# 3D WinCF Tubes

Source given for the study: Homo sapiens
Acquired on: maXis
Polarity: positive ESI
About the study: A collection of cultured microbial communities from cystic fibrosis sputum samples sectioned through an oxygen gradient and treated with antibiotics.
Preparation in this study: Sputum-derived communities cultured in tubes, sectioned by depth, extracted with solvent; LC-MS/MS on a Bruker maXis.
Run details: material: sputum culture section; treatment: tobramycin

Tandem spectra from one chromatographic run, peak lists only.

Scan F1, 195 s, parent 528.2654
strong (>30%): 217.119
medium (5-30%): 110.074 111.054 120.082 126.055 143.117 157.090 185.093 199.111 217.155 218.125 235.105 267.145 307.225 350.183 429.014 441.200 456.768

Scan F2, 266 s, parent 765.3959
strong (>30%): 226.155 302.150
medium (5-30%): 127.091 133.083 143.114 170.116 221.131 223.157 248.905 288.829 309.158 319.146 378.139 421.227 493.165 495.045 555.281 556.286

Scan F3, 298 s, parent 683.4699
strong (>30%): 353.231
medium (5-30%): 155.071 161.091 185.047 189.109 228.057 230.063 354.236 369.239 416.016 427.228 450.982 452.051 493.076 510.176 511.133 562.212 589.153

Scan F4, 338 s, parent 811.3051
strong (>30%): 425.136
medium (5-30%): 137.096 147.017 162.059 185.998 327.392 382.034 409.158 414.737 426.137 426.198 427.142 428.136 451.168 504.044 540.121 756.565 809.060

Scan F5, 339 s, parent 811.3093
strong (>30%): 425.136
medium (5-30%): 426.140 427.135
weak (<5%): 177.053 258.115 274.238 312.038 330.962 366.004 372.179 388.448 402.968 421.224 428.839 458.018 635.011 675.991 692.071

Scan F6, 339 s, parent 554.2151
strong (>30%): 409.162 410.162
medium (5-30%): 163.121 166.970 167.093 169.142 190.087 216.152 246.996 249.109 283.965 325.208 336.052 358.351 373.054 380.943 395.900 409.913

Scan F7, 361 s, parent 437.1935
strong (>30%): 437.194
medium (5-30%): 94.072 98.991 164.108 176.065 184.077 192.936 249.285 269.979 303.126 311.087 338.219 344.186 357.204 375.180 377.239 391.152 409.149

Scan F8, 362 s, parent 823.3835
strong (>30%): 409.172 437.192
medium (5-30%): 134.999 157.137 162.059 188.877 254.976 265.966 291.932 410.178 416.917 438.194 476.016 491.215 595.224 659.221 755.050 774.969

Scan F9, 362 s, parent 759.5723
strong (>30%): 184.073
medium (5-30%): 120.992 125.001 166.092 184.118 185.074 270.148 366.940 437.192 461.017 478.026 485.023 487.337 528.975 544.138 586.868 612.998 616.419

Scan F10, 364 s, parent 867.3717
strong (>30%): 453.169 454.167
medium (5-30%): 133.926 135.005 200.143 226.954 333.041 412.840 429.179 437.199 452.237 453.013 455.167 511.273 549.162 659.216 751.265 799.920

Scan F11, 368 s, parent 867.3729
strong (>30%): 453.168
medium (5-30%): 454.171 455.168
weak (<5%): 437.192 456.166

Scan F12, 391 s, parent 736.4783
strong (>30%): 184.071 437.191
medium (5-30%): 110.070 151.985 184.048 234.770 267.164 284.709 290.926 322.279 323.844 324.001 377.251 400.092 438.195 451.071 457.941 547.254

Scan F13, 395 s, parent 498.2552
strong (>30%): 184.074
medium (5-30%): 110.061 125.002 167.980 185.076 195.010 229.883 242.911 256.164 258.104 289.989 314.270 343.165 373.157 382.927 455.218 486.350 498.258

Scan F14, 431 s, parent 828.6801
strong (>30%): 184.074
medium (5-30%): 146.980 185.079 239.269 252.260 264.272 264.299 265.266 471.291 506.371 531.112 614.884 630.616 648.610 650.644 674.260 682.237 811.681

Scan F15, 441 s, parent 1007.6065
strong (>30%): 184.075 524.368 526.288
medium (5-30%): 89.108 215.144 341.304 342.312 421.268 461.243 464.307 482.328 483.326 486.297 504.305 525.370 526.370 527.290 1003.589

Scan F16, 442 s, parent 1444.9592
strong (>30%): 482.325 483.328 963.638
medium (5-30%): 289.783 341.307 379.122 464.315 484.327 504.306 780.558 855.676 964.651 964.784 965.646
weak (<5%): 357.061 486.206 524.379 703.594

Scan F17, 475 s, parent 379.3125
strong (>30%): 379.312
medium (5-30%): 125.073 175.125 182.086
weak (<5%): 130.100 136.104 162.944 183.093 195.092 196.093 217.082 231.063 231.148 233.022 255.297 272.149 314.180 335.273

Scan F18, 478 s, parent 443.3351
strong (>30%): 443.334
medium (5-30%): 97.076 125.008 137.133 162.044 164.014 167.996 180.952 184.074 261.129 299.201 303.820 331.277 342.308 367.248 371.179 422.280 441.284

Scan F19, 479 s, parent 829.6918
strong (>30%): 184.075
medium (5-30%): 185.076 186.078 252.268 260.195 264.268 265.273 552.503 618.613 630.621 631.625 648.626 649.625 689.652 769.438 810.672 829.682
weak (<5%): 109.005

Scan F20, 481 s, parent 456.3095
strong (>30%): 341.305
medium (5-30%): 95.087 98.984 109.104 118.127 153.129 155.013 173.021 184.076 223.951 258.115 264.264 309.200 319.203 319.228 326.184 342.307 343.225

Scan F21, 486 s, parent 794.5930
strong (>30%): 184.073
medium (5-30%): 162.057 185.071 279.265 300.972 341.305 382.252 539.572 571.423 610.379 721.480 734.233 737.472 739.482 774.711 776.587 791.544 792.556

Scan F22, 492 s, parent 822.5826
strong (>30%): 184.074
medium (5-30%): 59.971 100.963 185.077 214.990 245.066 264.263 427.225 438.199 467.060 533.416 549.372 563.500 597.521 657.620 767.546 786.571 818.599

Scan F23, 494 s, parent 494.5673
strong (>30%): 494.562
medium (5-30%): 102.034 106.988 113.009 131.067 145.102 161.096 184.072 186.079 233.073 242.286 260.031 283.171 326.913 339.159 363.168 364.169 492.281

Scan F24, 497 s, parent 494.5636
strong (>30%): 184.071 251.048 363.172 494.567
medium (5-30%): 91.059 162.053 177.024 211.088 223.059 244.761 253.046 307.114 308.116 322.339 325.118 364.172 419.232 441.224

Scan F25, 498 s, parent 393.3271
strong (>30%): 182.086 393.324
medium (5-30%): 117.971 121.062 157.102 161.056 171.063 184.094 195.092 196.097 197.092 239.100 245.106 245.181 272.151 290.216 303.096 350.868

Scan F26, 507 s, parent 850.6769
strong (>30%): 184.075 850.678
medium (5-30%): 85.006 125.002 137.140 146.983 184.113 186.082 340.295 341.301 411.358 543.539 589.534 662.616 721.526 796.539 815.574 847.594

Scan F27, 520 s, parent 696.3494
strong (>30%): 659.288
medium (5-30%): 525.182 581.243 582.243 637.307 638.311 660.287
weak (<5%): 147.116 184.073 295.106 393.089 526.181 639.315 659.427 677.291

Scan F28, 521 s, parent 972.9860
strong (>30%): 334.240 628.611 637.302 654.327 659.291
medium (5-30%): 184.070 318.724 331.180 333.243 335.149 335.252 336.140 336.256 338.103 638.309 660.290 675.526 749.578

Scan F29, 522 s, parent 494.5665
strong (>30%): 494.565
medium (5-30%): 112.020 137.063 152.007 184.075 195.972 232.131 239.162 242.281 261.181 270.279 270.323 307.110 368.381 398.254 420.245 444.703 464.705

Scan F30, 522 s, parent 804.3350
strong (>30%): 184.074
medium (5-30%): 86.097 165.112 166.055 166.097 167.044 168.035 168.081 185.078 204.090 659.286 660.286 661.609 784.587
weak (<5%): 590.313 659.371 661.293 801.655

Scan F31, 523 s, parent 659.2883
strong (>30%): 659.286
medium (5-30%): 184.073 526.183 582.258 583.252 639.317
weak (<5%): 199.132 200.101 236.244 264.268 298.109 502.497 516.501 583.289 585.253 638.303 640.324 641.305

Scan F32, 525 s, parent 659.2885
strong (>30%): 659.285
medium (5-30%): 57.989 120.972 184.074 195.138 211.100 373.066 376.244 376.290 517.404 526.177 576.709 581.265 583.241 584.257
weak (<5%): 422.129 556.229 572.778

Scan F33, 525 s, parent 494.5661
strong (>30%): 494.567
medium (5-30%): 86.093 93.072 99.078 121.062 125.006 133.085 184.075 233.022 240.266 242.255 270.314 271.320 287.173 315.288 331.140 350.228 414.300

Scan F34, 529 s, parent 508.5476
strong (>30%): 508.545
medium (5-30%): 84.080 120.077 175.117 184.074 184.113 192.173 239.961 257.272 264.280 270.317 271.068 284.292 285.312 295.752 298.985 361.050 465.390

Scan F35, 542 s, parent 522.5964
strong (>30%): 522.598
medium (5-30%): 131.002 133.089 151.021 155.012 184.070 185.078 207.176 237.155 254.288 264.264 307.135 332.317 340.230 369.324 373.354 519.406 519.464

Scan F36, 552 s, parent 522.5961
strong (>30%): 522.596
medium (5-30%): 105.073 107.085 109.100 155.009 163.147 184.072 200.971 236.240 258.716 259.942 274.986 369.369 447.212 464.528 481.414 488.461 504.347

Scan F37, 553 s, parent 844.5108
strong (>30%): 184.074
medium (5-30%): 185.077 264.270 305.976 661.446 661.606 662.447 662.628 669.540 707.489 724.489 782.557 785.438 786.466 787.447 788.628 842.561 844.515

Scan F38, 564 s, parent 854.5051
strong (>30%): 184.074
medium (5-30%): 75.907 167.989 194.120 195.019 227.130 247.098 275.979 305.983 577.515 578.517 782.579 788.632 794.477 850.202 850.683 850.804 854.501

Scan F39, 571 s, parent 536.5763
strong (>30%): 536.577
medium (5-30%): 82.067 109.100 148.048 149.119 151.118 184.070 210.090 221.240 252.262 254.284 264.267 282.278 283.895 284.324 299.301 406.872 492.565

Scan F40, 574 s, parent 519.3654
strong (>30%): 519.365
medium (5-30%): 86.107 118.088 132.011 140.070 150.089 201.980 217.155 236.145 237.110 264.264 331.146 339.291 482.395 507.400 516.328 516.409 517.331

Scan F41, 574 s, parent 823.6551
strong (>30%): 184.074 423.324 424.327
medium (5-30%): 185.075 264.273 283.995 339.276 425.328 441.336 442.332 639.490 640.501 821.571
weak (<5%): 135.120 186.084 480.750 630.609 694.501

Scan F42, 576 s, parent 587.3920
strong (>30%): 587.391
medium (5-30%): 95.087 97.101 135.115 182.079 184.075 196.103 217.100 225.080 249.108 250.111 311.339 315.213 325.162 339.292 401.349 584.609 585.421

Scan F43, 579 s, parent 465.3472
strong (>30%): 377.295 378.299 405.289 406.292 423.297
medium (5-30%): 47.960 121.029 130.059 144.093 181.075 182.082 184.078 237.847 253.141 326.301 329.236 379.292 424.304

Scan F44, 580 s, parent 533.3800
strong (>30%): 89.064 93.068 105.073 118.092 119.086 125.137 185.077 221.140 265.277 278.279 324.141 377.285 388.217 405.202 489.368 525.297 530.529 533.380

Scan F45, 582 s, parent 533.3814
strong (>30%): 89.061 251.128 282.279 284.293 531.423 533.387
medium (5-30%): 109.061 134.020 155.004 173.084 181.163 184.071 254.275 266.288 302.332 367.226 478.414 491.458

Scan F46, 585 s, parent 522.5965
strong (>30%): 522.596
medium (5-30%): 270.314
weak (<5%): 132.103 175.801 184.074 218.152 264.284 284.296 306.994 307.137 312.290 339.302 431.235 481.347 485.718 505.512 520.574 520.632

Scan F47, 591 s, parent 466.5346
strong (>30%): 466.534
medium (5-30%): 85.103 165.044 184.072 189.107 243.283 309.210 317.231 337.116 354.369 397.349 404.429 409.277 423.363 426.300 426.338 450.433 464.426

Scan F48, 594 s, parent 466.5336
strong (>30%): 466.534
medium (5-30%): 86.093 105.007 113.131 143.171 184.073 214.249 224.081 226.068 227.178 231.909 242.286 243.285 270.315 278.186 320.141 394.350 464.428

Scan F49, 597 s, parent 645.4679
strong (>30%): 645.467
medium (5-30%): 97.068 121.105 161.137 185.134 241.210 282.277 288.981 300.282 331.190 335.224 366.369 504.437 528.500 630.608 643.460 643.515 643.618

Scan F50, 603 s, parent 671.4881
strong (>30%): 671.489
medium (5-30%): 90.993 125.097 149.024 184.070 191.072 221.140 227.127 265.912 339.289 355.276 391.246 467.366 598.654 634.611 667.563 668.683 669.474

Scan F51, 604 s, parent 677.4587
strong (>30%): 677.457
medium (5-30%): 79.053 86.108 109.100 142.086 274.192 296.768 321.324 367.294 368.335 380.323 429.686 449.380 536.511 537.486 674.498 675.440 675.495

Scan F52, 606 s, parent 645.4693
strong (>30%): 645.474
medium (5-30%): 121.099 155.107 190.904 191.160 211.203 240.244 258.284 282.286 314.275 475.266 479.357 489.357 494.383 504.389 541.919 629.489 643.451

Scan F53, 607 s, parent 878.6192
strong (>30%): 184.072 264.268 273.271 305.980 506.494 518.491 519.491 536.507 537.505
medium (5-30%): 135.115 252.181 282.279 284.001 303.830 303.982 306.988 520.501 699.555

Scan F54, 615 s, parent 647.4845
strong (>30%): 647.484
medium (5-30%): 85.061 109.121 121.099 155.106 168.886 262.257 264.271 279.232 293.210 313.293 486.412 489.355 576.490 616.992 644.588 645.476 645.629

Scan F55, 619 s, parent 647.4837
strong (>30%): 645.469 647.487
medium (5-30%): 125.013 149.133 184.076 217.197 230.145 317.193 335.228 337.258 369.224 391.210 392.255 397.227 456.375 467.366 632.624 644.608

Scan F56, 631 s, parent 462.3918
strong (>30%): 101.071 121.075 122.063 184.072 189.169 214.253 420.350 421.394 462.391
medium (5-30%): 108.095 229.112 254.154 269.868 332.206 421.345 436.096 443.252 445.289

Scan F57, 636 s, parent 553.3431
strong (>30%): 497.281 550.627 551.630
medium (5-30%): 95.089 133.090 225.265 255.287 264.268 267.178 441.183 441.227 441.318 466.330 489.385 498.284 499.230 499.282 534.615

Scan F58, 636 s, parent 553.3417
strong (>30%): 497.280 550.629 551.628
medium (5-30%): 162.163 205.106 252.155 253.205 268.299 282.315 284.298 441.222 498.281 500.765 511.390 515.358 547.212 550.421 551.705

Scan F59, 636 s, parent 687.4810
strong (>30%): 617.515 687.481
medium (5-30%): 81.072 95.083 144.139 155.110 282.279 349.194 349.239 383.243 405.228 512.415 515.370 618.516 619.612 620.532 669.592 685.444

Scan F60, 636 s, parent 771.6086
strong (>30%): 184.073 771.611
medium (5-30%): 99.118 104.111 156.137 185.080 227.175 339.289 577.522 577.602 630.490 705.492 769.597
weak (<5%): 158.208 203.129 264.274 267.945 412.985

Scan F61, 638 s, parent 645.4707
strong (>30%): 645.472
medium (5-30%): 333.203 335.220 389.242
weak (<5%): 123.118 161.137 166.018 221.131 312.308 313.283 314.283 316.273 371.397 507.473 513.388 587.548 643.454 643.531

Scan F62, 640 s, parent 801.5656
strong (>30%): 184.074 547.422 615.485 738.552 739.478 797.556 799.572
medium (5-30%): 101.075 124.083 251.200 319.232 339.295 368.404 378.731 533.237 706.549 739.547 798.554

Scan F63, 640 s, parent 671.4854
strong (>30%): 671.485
medium (5-30%): 333.202 339.287 389.230
weak (<5%): 125.157 132.105 145.112 155.103 192.104 283.289 293.212 334.206 367.250 391.241 533.394 612.969 668.592 669.466

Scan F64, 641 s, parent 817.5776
strong (>30%): 184.073 264.272 815.566 817.582
medium (5-30%): 151.113 186.076 252.267 253.269 265.271 301.175 521.368 604.595 616.607 618.618 634.617 736.955 813.603 814.546

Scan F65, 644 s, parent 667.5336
strong (>30%): 293.211 339.288
medium (5-30%): 47.059 95.088 101.091 125.097 126.098 275.204 279.235 294.221 296.228 311.291 333.203 339.343 340.295 380.292 646.585 661.797

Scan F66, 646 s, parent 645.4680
strong (>30%): 645.469
medium (5-30%): 132.107 133.091 139.116 167.147 175.130 195.001 215.182 277.225 313.273 333.205 335.210 364.316 370.259 507.422 530.543 636.166 643.516

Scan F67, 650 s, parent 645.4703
strong (>30%): 334.208 645.471
medium (5-30%): 98.984 111.080 226.948 247.206 250.250 264.271 305.208 307.176 313.279 314.282 386.238 494.566 587.547 642.448 643.455 643.517

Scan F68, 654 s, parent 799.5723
strong (>30%): 184.076 225.223 483.404 651.507 797.587 799.566
medium (5-30%): 91.058 162.954 221.231 318.245 481.355 613.484 617.535 662.451 693.494 739.539 740.028 795.493

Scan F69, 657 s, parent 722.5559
strong (>30%): 184.072 542.493 578.518 666.481 667.492 722.551
medium (5-30%): 95.083 111.921 120.972 185.086 203.050 543.497 575.474 579.523 581.915 605.424 605.538 720.611

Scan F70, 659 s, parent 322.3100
strong (>30%): 322.311
medium (5-30%): 97.052 110.062 124.074 130.063 203.143 216.098 236.114 237.108 238.110 243.139 250.126 262.118 264.266 274.257 288.143 306.148 320.162

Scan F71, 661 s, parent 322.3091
strong (>30%): 322.309
medium (5-30%): 108.060 110.061 110.080 111.064 112.020 115.967 136.110 140.102 152.114 166.122 176.091 184.884 213.113 224.099 234.182 240.139 320.187

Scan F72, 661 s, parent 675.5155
strong (>30%): 673.495 675.518
medium (5-30%): 90.976 133.084 154.094 162.056 179.076 252.268 281.250 335.227 339.341 369.352 510.394 577.575 605.464 623.082 657.525 673.623

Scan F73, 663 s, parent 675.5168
strong (>30%): 675.520
medium (5-30%): 87.044 175.096 178.116 180.103 197.134 280.263 310.215 335.216 337.239 340.296 383.331 393.291 405.290 438.008 564.502 673.384 673.498

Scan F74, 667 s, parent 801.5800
strong (>30%): 184.074 799.568 801.587
medium (5-30%): 89.058 185.083 204.065 263.247 283.114 536.283 593.503 628.853 665.011 692.745 771.205 798.549 798.592 798.629 798.953
